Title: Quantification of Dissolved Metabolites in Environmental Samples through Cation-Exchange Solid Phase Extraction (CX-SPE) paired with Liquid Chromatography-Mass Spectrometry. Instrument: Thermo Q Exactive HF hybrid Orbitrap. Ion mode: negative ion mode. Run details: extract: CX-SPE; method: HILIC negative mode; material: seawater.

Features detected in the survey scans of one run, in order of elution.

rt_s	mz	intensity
24	167.053	1.2e5
24	61.017	1.0e5
24	227.270	6.2e4
24	257.240	5.4e4
25	172.142	4.0e4
25	292.192	3.9e4
25	135.035	3.5e4
26	161.083	2.6e5
26	89.013	2.4e5
26	225.089	2.1e5
26	148.952	2.1e5
26	184.062	2.0e5
26	210.079	1.8e5
26	151.062	1.3e5
26	243.100	1.1e5
26	131.043	9.2e4
26	223.073	7.8e4
26	212.879	7.2e4
26	189.089	6.8e4
26	199.062	6.4e4
26	159.031	6.0e4
26	158.055	5.7e4
26	149.071	5.5e4
26	160.070	5.4e4
26	135.038	5.3e4
26	198.954	5.1e4
26	269.116	4.9e4
26	152.082	4.6e4
26	134.046	4.6e4
26	180.078	4.5e4
26	176.046	4.2e4
26	187.081	4.1e4
26	135.044	4.1e4
26	107.060	4.0e4
26	123.030	3.7e4
26	267.101	3.6e4
27	134.071	2.4e5
27	337.331	7.8e4
27	178.073	7.4e4
27	217.084	5.3e4
27	135.019	4.9e4
27	110.939	4.4e4
27	215.010	4.1e4
27	265.157	3.9e4
27	68.024	3.9e4
29	103.039	3.6e4
31	117.091	1.2e5
31	113.060	4.5e4
31	149.054	3.6e4
32	122.967	2.0e5
32	134.071	1.4e5
32	61.017	1.3e5
32	212.016	6.1e4
32	126.066	4.9e4
32	239.093	4.8e4
32	136.942	3.8e4
32	127.039	3.5e4
33	355.099	1.5e5
33	96.984	9.9e4
33	66.017	5.6e4
33	171.102	4.9e4
34	91.021	1.2e5
35	139.975	4.5e4
35	61.009	3.9e4
36	212.018	6.7e4
36	248.080	4.8e4
36	134.054	4.5e4
37	101.060	1.7e5
37	227.058	5.7e4
37	227.255	5.2e4
37	170.101	5.0e4
37	260.130	4.5e4
37	145.983	4.4e4
37	111.044	4.2e4
38	167.053	1.4e5
38	152.071	5.0e4
38	169.834	4.5e4
39	379.138	4.9e4
39	166.014	4.3e4
40	89.023	8.7e4
40	227.249	5.9e4
40	205.073	4.1e4
41	61.001	2.4e5
41	167.053	1.2e5
42	139.062	3.8e4
42	421.170	3.6e4
43	158.055	3.9e4
44	114.055	4.7e4
45	103.039	4.4e4
45	207.050	3.9e4
46	129.091	9.0e4
46	215.105	3.9e4
46	116.071	3.7e4
46	107.061	3.5e4
48	61.027	6.5e4
49	66.009	2.9e5
49	326.188	5.8e4
49	147.019	4.5e4
49	93.017	4.2e4
50	61.017	1.1e5
50	102.055	9.1e4
50	139.937	3.6e4
51	337.907	1.3e5
51	169.834	4.2e4
52	212.019	8.9e4
52	210.932	3.6e4
53	177.041	4.8e4
54	89.013	2.2e5
54	183.067	1.7e5
54	156.056	1.2e5
54	239.105	1.1e5
54	142.040	1.0e5
54	61.998	7.9e4
54	218.105	6.5e4
54	241.084	6.3e4
54	252.101	5.8e4
54	189.089	5.5e4
54	135.067	2.9e5
54	146.072	2.8e5
54	189.078	2.7e5
54	123.067	2.7e5
54	149.046	2.6e5
54	198.078	2.6e5
54	162.078	2.5e5
54	187.062	2.2e5
54	190.073	2.1e5
54	161.083	2.0e5
54	184.063	1.9e5
54	185.083	1.8e5
54	210.079	1.8e5
54	216.089	1.5e5
54	201.078	1.4e5
54	188.094	1.3e5
54	158.047	1.3e5
54	76.987	1.2e5
54	173.046	1.2e5
54	174.067	1.2e5
54	155.035	1.1e5
54	237.090	1.0e5
54	117.045	9.8e4
54	146.046	9.1e4
54	229.084	6.8e4
54	251.105	6.5e4
54	170.046	6.3e4
54	176.094	6.1e4
54	215.094	5.7e4
54	129.045	5.6e4
54	257.116	5.4e4
54	176.057	5.3e4
54	158.035	5.1e4
54	154.061	5.0e4
54	182.047	5.0e4
54	175.098	5.0e4
54	149.071	4.8e4
54	226.074	4.8e4
54	170.072	4.8e4
54	181.052	4.7e4
54	205.073	4.6e4
54	269.116	4.5e4
54	93.020	4.3e4
54	222.078	4.1e4
54	231.100	4.1e4
54	215.068	4.0e4
54	241.121	3.8e4
55	65.997	2.4e5
55	123.901	8.6e4
55	109.051	8.5e4
55	164.035	4.7e4
55	207.088	4.2e4
55	139.062	4.1e4
55	217.073	3.5e4
56	156.066	6.2e4
56	215.082	3.5e4
57	211.063	4.1e4
57	379.138	3.8e4
57	126.904	3.6e4
58	61.002	6.8e4
59	127.076	4.0e4
59	285.271	4.0e4
59	269.249	3.8e4
60	420.171	4.6e4
61	226.010	5.0e4
61	395.091	4.2e4
62	141.001	1.4e5
62	208.934	7.7e4
62	91.039	4.2e4
62	288.059	3.7e4
63	215.068	4.1e4
63	158.055	3.7e4
63	116.071	3.5e4
64	167.053	1.2e5
64	61.027	6.3e4
64	166.014	3.8e4
67	66.017	5.0e4
67	132.039	5.0e4
67	135.970	4.2e4
67	96.044	3.6e4
67	192.089	3.5e4
68	61.116	1.3e5
68	212.017	5.7e4
68	382.207	4.4e4
69	227.223	5.6e4
69	227.058	4.9e4
69	149.071	4.6e4
70	393.010	3.6e4
70	170.072	3.9e4
71	96.056	2.9e5
71	162.067	2.8e5
71	89.013	2.1e5
71	161.083	2.0e5
71	202.073	2.0e5
71	121.040	1.9e5
71	119.061	1.9e5
71	190.073	1.7e5
71	135.056	1.5e5
71	161.046	1.4e5
71	69.008	1.4e5
71	119.024	1.3e5
71	158.046	1.2e5
71	148.062	1.1e5
71	147.031	9.9e4
71	243.100	9.4e4
71	117.045	7.6e4
71	117.020	6.6e4
71	257.116	5.7e4
71	253.121	5.5e4
71	131.061	5.4e4
71	148.070	5.1e4
71	172.051	4.9e4
71	164.065	4.9e4
71	226.074	4.8e4
71	176.046	4.3e4
71	254.104	4.2e4
71	266.117	4.2e4
71	168.077	3.8e4
71	164.057	3.7e4
71	282.112	3.6e4
72	177.078	2.8e5
72	108.056	2.8e5
72	123.067	2.3e5
72	116.024	2.2e5
72	134.071	2.1e5
72	108.019	1.8e5
72	200.094	1.7e5
72	160.062	1.3e5
72	151.062	9.4e4
72	94.040	9.1e4
72	134.059	9.0e4
72	146.046	7.3e4
72	159.030	6.0e4
72	223.074	5.4e4
72	205.073	4.9e4
72	119.036	4.9e4
72	83.043	4.6e4
72	160.070	4.6e4
72	145.983	4.5e4
72	119.048	4.4e4
72	220.084	3.9e4
72	152.082	3.8e4
72	135.038	3.7e4
72	126.030	3.5e4
72	203.057	3.5e4
73	136.991	6.2e4
73	386.183	4.7e4
73	158.055	4.5e4
73	124.001	4.1e4
73	149.035	4.1e4
73	124.059	4.0e4
73	168.030	4.0e4
73	267.100	3.8e4
74	134.864	5.9e4
74	160.087	3.5e4
75	227.216	5.6e4
76	248.054	1.0e5
76	61.036	7.0e4
77	100.960	5.1e4
78	215.010	4.9e4
78	173.957	4.7e4
79	325.185	2.6e5
79	132.867	8.0e4
79	140.071	7.8e4
80	265.148	2.3e5
80	297.154	2.1e5
80	279.163	5.5e4
80	292.192	3.7e4
80	228.205	3.6e4
81	241.218	4.8e4
82	147.056	5.5e4
82	298.944	5.2e4
82	379.069	4.3e4
83	165.040	1.7e5
83	256.087	1.5e5
83	238.072	7.5e4
83	313.079	5.2e4
83	301.130	3.8e4
83	351.037	3.7e4
83	269.104	3.7e4
84	239.060	8.5e4
84	209.085	7.2e4
84	211.063	3.6e4
85	222.077	2.5e5
85	267.161	1.4e5
85	251.096	1.1e5
85	207.139	7.5e4
85	261.114	7.4e4
85	421.113	6.5e4
85	334.182	6.3e4
85	339.905	6.1e4
85	252.088	5.4e4
85	236.105	4.3e4
85	309.173	3.8e4
85	136.942	3.6e4
85	195.139	1.9e5
85	239.129	1.6e5
85	168.989	1.2e5
85	181.159	4.9e4
85	294.066	4.0e4
85	317.140	3.6e4
86	326.086	1.6e5
86	227.990	1.2e5
86	168.058	1.2e5
86	281.119	1.1e5
86	219.139	8.5e4
86	61.027	6.0e4
86	212.979	5.7e4
86	195.068	4.8e4
86	178.054	4.7e4
86	303.124	4.0e4
87	269.140	2.8e5
87	255.026	1.2e5
87	154.947	1.1e5
87	224.056	6.2e4
87	247.098	4.7e4
87	287.129	4.0e4
87	285.271	3.6e4
88	193.091	1.3e5
88	249.150	6.6e4
88	229.144	5.3e4
88	277.145	5.0e4
89	137.024	1.9e5
89	187.133	1.9e5
89	278.119	1.2e5
89	211.036	1.1e5
89	227.165	7.6e4
89	196.025	5.9e4
89	133.065	5.7e4
89	315.070	5.6e4
89	235.113	4.6e4
90	141.000	2.5e5
90	267.103	1.0e5
90	197.154	7.2e4
90	170.082	5.8e4
91	213.150	2.6e5
91	184.062	2.5e5
91	225.089	2.2e5
91	210.023	1.7e5
91	94.029	1.3e5
91	134.059	1.2e5
91	110.043	1.0e5
93	250.037	2.7e5
93	200.094	2.5e5
93	190.073	2.3e5
93	183.139	2.2e5
93	133.040	1.8e5
93	148.062	1.5e5
94	197.020	2.9e5
94	115.075	2.8e5
95	89.013	2.4e5
95	191.108	2.4e5
95	158.072	1.4e5
96	199.134	2.9e5
96	238.109	2.8e5
96	91.980	2.5e5
96	61.987	2.2e5
96	112.985	2.1e5
96	211.133	2.0e5
96	61.027	1.5e5
97	215.068	2.6e5
97	182.010	2.0e5
97	173.046	1.8e5
99	211.912	2.4e5
99	107.037	2.1e5
99	100.039	2.1e5
99	173.118	1.8e5
99	283.629	3.0e5
99	139.076	2.2e5
99	63.961	1.6e5
100	160.051	3.0e5
100	146.097	3.0e5
100	111.019	2.8e5
100	161.046	2.7e5
100	229.073	2.7e5
100	61.017	2.6e5
100	187.062	2.5e5
100	160.062	2.4e5
100	212.236	2.3e5
100	167.053	2.2e5
100	146.035	2.1e5
100	121.040	2.1e5
100	216.089	2.1e5
